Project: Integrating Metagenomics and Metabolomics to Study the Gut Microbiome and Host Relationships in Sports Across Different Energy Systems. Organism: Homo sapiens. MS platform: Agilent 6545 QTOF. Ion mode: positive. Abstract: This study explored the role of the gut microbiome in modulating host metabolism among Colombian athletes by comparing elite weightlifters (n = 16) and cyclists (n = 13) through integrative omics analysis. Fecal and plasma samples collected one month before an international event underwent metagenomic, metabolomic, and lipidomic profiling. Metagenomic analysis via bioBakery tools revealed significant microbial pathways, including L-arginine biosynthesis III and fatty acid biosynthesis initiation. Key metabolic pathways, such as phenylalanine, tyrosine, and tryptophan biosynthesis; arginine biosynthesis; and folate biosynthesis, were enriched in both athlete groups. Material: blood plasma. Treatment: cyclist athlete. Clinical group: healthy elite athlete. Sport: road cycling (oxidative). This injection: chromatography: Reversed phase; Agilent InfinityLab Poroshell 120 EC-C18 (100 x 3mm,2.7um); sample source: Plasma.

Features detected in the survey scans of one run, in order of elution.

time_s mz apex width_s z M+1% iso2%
1085 559.473 1.5e3 16 - - -
1086 715.575 2.6e3 7 - - -
1086 575.503 2.0e3 32 - - -
1086 878.483 1.7e3 15 - - -
1087 83.930 2.3e3 18 - - -
1087 857.497 1.7e3 17 - - -
1087 850.546 1.7e3 11 - - -
1087 137.964 1.7e3 21 - - -
1087 874.467 1.6e3 18 - - -
1087 629.379 1.3e3 10 - - -
1088 865.492 2.5e3 33 - - -
1088 121.029 2.2e3 10 - - -
1088 117.959 2.0e3 14 - - -
1088 68.983 1.6e3 15 - - -
1088 593.476 1.3e3 12 - - -
1089 263.237 2.6e3 8 - - -
1089 506.362 2.2e3 21 - - -
1089 859.502 2.2e3 19 - - -
1089 661.529 1.7e3 11 - - -
1089 101.963 1.6e3 21 - - -
1089 133.101 1.5e3 14 - - -
1089 720.560 1.3e3 7 - - -
1089 121.072 1.3e3 54 - - -
1089 868.525 1.2e3 16 - - -
1090 76.943 2.7e3 11 - - -
1090 101.949 2.4e3 31 - - -
1090 121.039 2.2e3 10 - - -
1090 840.486 1.8e3 14 - - -
1090 879.497 1.3e3 5 - - -
1091 281.248 8.3e3 12 - - -
1091 571.430 3.9e3 12 2 91 -
1091 406.329 1.9e3 14 - - -
1091 340.350 1.9e3 16 - - -
1091 67.998 1.5e3 20 - - -
1091 551.468 1.5e3 4 - - -
1091 123.117 1.3e3 18 - - -
1091 317.270 1.3e3 11 - - -
1091 877.482 1.2e3 5 - - -
1092 96.938 4.0e3 18 - - -
1092 80.940 3.6e3 24 - - -
1092 299.258 2.2e3 8 - - -
1092 635.462 1.9e3 13 - - -
1092 617.475 1.4e3 9 - - -
1092 866.513 1.4e3 8 - - -
1092 92.903 1.3e3 16 - - -
1092 116.983 1.2e3 11 - - -
1093 575.467 2.8e3 15 1 56 -
1093 75.936 2.6e3 11 - - -
1093 101.941 2.3e3 37 - - -
1094 224.129 4.0e3 26 - - -
1094 284.296 2.5e3 13 - - -
1094 282.252 2.0e3 10 - - -
1094 746.569 1.6e3 7 - - -
1094 147.117 1.4e3 15 - - -
1094 410.762 1.3e3 20 - - -
1094 195.121 1.2e3 8 - - -
1095 93.956 2.9e3 29 - - -
1095 107.049 2.5e3 38 - - -
1095 156.890 2.0e3 13 - - -
1095 253.254 1.9e3 10 - - -
1095 263.239 1.8e3 7 - - -
1095 119.088 1.6e3 13 - - -
1095 95.952 1.4e3 10 - - -
1095 881.514 1.4e3 9 - - -
1095 319.196 1.3e3 7 - - -
1096 71.940 8.1e3 83 - - -
1096 107.086 1.9e3 12 - - -
1096 99.935 1.7e3 21 - - -
1096 184.885 1.5e3 11 - - -
1096 76.933 1.5e3 15 - - -
1096 568.431 1.2e3 18 - - -
1097 549.419 1.3e3 20 - - -
1097 398.761 1.3e3 7 - - -
1099 99.925 3.1e3 29 - - -
1099 140.951 2.6e3 38 - - -
1099 89.907 1.3e3 10 - - -
1100 67.935 3.0e3 13 - - -
1100 75.954 1.4e3 26 - - -
1100 909.453 1.3e3 8 - - -
1101 907.436 2.4e3 13 1 40 82
1101 98.951 1.8e3 23 - - -
1101 90.903 1.8e3 6 - - -
1101 885.446 1.5e3 12 - - -
1101 214.917 1.5e3 11 - - -
1102 243.006 2.2e3 14 - - -
1102 883.437 1.5e3 11 - - -
1102 768.631 1.4e3 5 - - -
1103 84.960 1.2e3 15 - - -
1103 222.113 1.2e3 23 - - -
1103 335.167 1.2e3 22 - - -
1104 112.100 2.6e3 20 - - -
1104 68.943 1.5e3 20 - - -
1105 304.298 1.5e3 12 - - -
1106 302.019 7.4e3 16 1 17 -
1106 122.054 1.8e3 30 - - -
1107 102.947 2.5e3 61 - - -
1108 346.009 2.7e3 19 - - -
1109 117.935 5.4e3 103 - - -
1110 84.937 3.1e3 38 - - -
1110 114.948 1.6e3 33 - - -
